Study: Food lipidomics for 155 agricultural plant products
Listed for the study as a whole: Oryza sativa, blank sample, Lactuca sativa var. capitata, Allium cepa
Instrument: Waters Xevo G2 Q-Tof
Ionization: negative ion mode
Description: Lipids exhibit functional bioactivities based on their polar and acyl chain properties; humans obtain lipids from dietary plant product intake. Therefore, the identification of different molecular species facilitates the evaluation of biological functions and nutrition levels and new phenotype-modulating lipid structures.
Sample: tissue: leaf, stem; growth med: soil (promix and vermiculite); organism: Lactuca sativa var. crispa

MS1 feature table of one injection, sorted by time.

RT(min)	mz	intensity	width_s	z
10.04	136.048	3.2e2	2	-
10.05	672.473	5.7e2	2	-
10.05	937.530	3.8e2	1	-
10.05	696.474	5.4e2	4	-
10.06	951.508	2.2e2	3	-
10.06	187.946	2.2e2	2	-
10.06	134.036	1.7e2	3	-
10.07	195.810	2.0e2	2	-
10.07	201.962	2.5e2	2	-
10.07	197.807	1.8e2	7	-
10.08	180.843	5.9e2	3	-
10.08	694.444	5.0e2	3	-
10.08	320.711	3.2e2	2	-
10.10	158.976	6.7e2	7	-
10.10	756.437	2.7e2	3	-
10.11	136.052	1.7e2	4	-
10.11	691.438	4.4e2	2	-
10.12	698.490	2.4e2	2	-
10.12	673.475	4.4e2	2	-
10.12	123.057	2.1e2	1	-
10.12	142.886	2.1e2	3	-
10.12	670.461	3.5e2	1	-
10.13	106.042	3.1e2	3	-
10.14	672.467	6.2e2	8	1
10.15	180.841	6.6e2	4	-
10.15	134.894	2.1e2	2	-
10.15	734.455	2.0e2	1	-
10.16	144.880	3.8e2	3	-
10.16	136.055	2.3e2	1	-
10.16	952.485	3.4e2	2	-
10.16	937.531	3.2e2	7	-
10.17	670.462	2.4e2	4	-
10.18	951.509	2.8e2	2	-
10.18	231.937	1.6e2	2	-
10.18	322.721	2.5e2	1	-
10.19	696.465	6.5e2	9	-
10.19	793.440	4.0e2	3	-
10.19	124.051	3.1e2	4	-
10.19	159.979	2.4e2	2	-
10.20	182.839	1.9e2	2	-
10.21	157.933	2.0e2	2	-
10.21	485.294	1.9e2	2	-
10.22	144.880	3.6e2	1	-
10.24	697.482	5.5e2	3	-
10.24	146.963	1.9e2	3	-
10.24	109.043	5.7e2	2	-
10.24	937.537	2.7e2	1	-
10.24	136.055	1.9e2	4	-
10.25	769.414	3.2e2	3	-
10.26	142.882	2.8e2	4	-
10.26	158.975	7.0e2	8	-
10.26	144.884	3.1e2	3	-
10.27	123.055	2.1e2	2	-
10.28	672.467	5.8e2	1	-
10.28	699.495	3.3e2	1	-
10.28	670.448	2.4e2	4	-
10.28	756.445	2.2e2	9	-
10.28	106.041	2.1e2	2	-
10.29	100.936	6.2e2	2	-
10.29	146.965	1.8e2	3	-
10.29	937.539	2.3e2	3	-
10.29	127.055	2.0e2	2	-
10.30	952.503	2.6e2	2	-
10.31	144.880	4.0e2	2	-
10.31	669.451	7.1e2	2	-
10.31	100.939	4.7e2	2	-
10.31	136.053	2.2e2	1	-
10.32	673.478	2.6e2	3	-
10.33	322.721	2.5e2	2	-
10.34	791.388	2.9e2	1	-
10.34	324.712	1.8e2	3	-
10.34	187.941	2.2e2	1	-
10.34	127.051	2.1e2	2	-
10.35	672.476	4.5e2	2	-
10.35	144.883	3.8e2	3	-
10.35	130.041	2.6e2	1	-
10.35	696.466	5.4e2	4	-
10.35	694.448	4.6e2	3	-
10.36	142.882	2.1e2	2	-
10.36	150.066	2.2e2	3	-
10.36	701.713	2.1e2	3	-
10.36	134.037	1.9e2	5	-
10.36	670.461	4.0e2	3	-
10.36	756.435	1.6e2	2	-
10.37	197.812	2.0e2	2	-
10.38	100.934	7.2e2	12	-
10.38	432.630	2.5e2	2	-
10.38	757.444	1.7e2	2	-
10.38	694.461	4.4e2	3	-
10.38	699.501	1.6e2	2	-
10.39	485.283	2.4e2	3	-
10.39	670.436	1.7e2	2	-
10.40	320.719	4.4e2	4	-
10.40	673.490	2.7e2	3	-
10.40	322.722	2.2e2	3	-
10.41	756.445	2.7e2	2	-
10.41	951.508	2.0e2	4	-
10.41	758.469	1.6e2	2	-
10.41	769.381	2.1e2	1	-
10.41	124.052	1.6e2	3	-
